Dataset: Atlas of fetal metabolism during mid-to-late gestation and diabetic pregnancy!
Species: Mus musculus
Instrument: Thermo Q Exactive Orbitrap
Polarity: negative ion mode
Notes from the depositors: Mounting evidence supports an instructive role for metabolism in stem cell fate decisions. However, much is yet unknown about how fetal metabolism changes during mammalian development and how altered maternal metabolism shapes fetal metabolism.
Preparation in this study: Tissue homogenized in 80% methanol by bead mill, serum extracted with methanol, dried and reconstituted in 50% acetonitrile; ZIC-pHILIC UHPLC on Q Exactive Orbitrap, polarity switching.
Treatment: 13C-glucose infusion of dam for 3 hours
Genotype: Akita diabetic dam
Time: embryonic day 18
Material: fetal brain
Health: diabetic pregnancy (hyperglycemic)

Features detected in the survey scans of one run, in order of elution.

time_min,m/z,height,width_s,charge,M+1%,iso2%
1.18,166.0527,3.3e6,65,-,-,-
1.40,834.5256,1.7e6,18,1,51,20
1.40,885.5457,1.1e6,15,1,54,23
1.40,747.5141,4.9e5,24,1,48,20
1.40,883.5299,3.5e5,21,1,53,-
1.40,971.5686,2.9e5,9,-,-,-
1.45,762.5048,6.5e5,21,1,45,81
1.45,746.5097,5.1e5,21,-,-,-
1.45,697.2882,3.7e5,21,1,38,-
1.45,810.5257,3.4e5,18,1,40,-
1.45,653.2982,3.3e5,24,1,36,-
1.49,485.2799,6.9e7,21,1,32,6
1.49,547.2801,2.2e7,21,1,33,7
1.49,325.1826,4.3e6,24,1,19,5
1.49,311.1672,4.0e6,18,1,19,4
1.49,339.1981,1.0e6,24,1,24,6
1.49,868.5659,2.9e5,27,1,39,-
1.49,470.2546,2.6e5,21,1,26,-
1.54,255.2317,4.5e7,21,1,17,2
1.54,283.2629,2.2e7,21,1,20,2
1.54,792.5362,2.7e6,27,1,45,-
1.54,303.2315,2.4e6,21,1,18,3
1.54,281.2475,1.7e6,21,1,20,-
1.54,327.2313,1.3e6,21,1,23,-
1.54,297.1515,9.6e5,21,1,17,-
1.54,447.1321,8.9e5,21,1,20,-
1.54,766.5182,8.9e5,27,1,51,15
1.54,818.5515,7.3e5,27,1,49,-
1.54,336.3255,6.6e5,24,1,21,-
1.54,842.5514,5.9e5,24,1,50,26
1.54,790.5194,5.4e5,24,-,-,-
1.54,485.2515,3.4e5,21,-,-,-
1.54,485.3991,3.4e5,27,1,34,-
1.54,866.5512,3.4e5,24,1,51,-
1.54,227.1596,3.1e5,18,-,-,-
1.54,870.5822,2.5e5,24,1,47,23
1.54,269.2476,2.5e5,21,1,31,-
1.59,227.2003,6.0e7,18,1,15,1
1.59,280.2633,5.3e7,24,1,19,2
1.59,449.1477,1.1e7,18,1,22,3
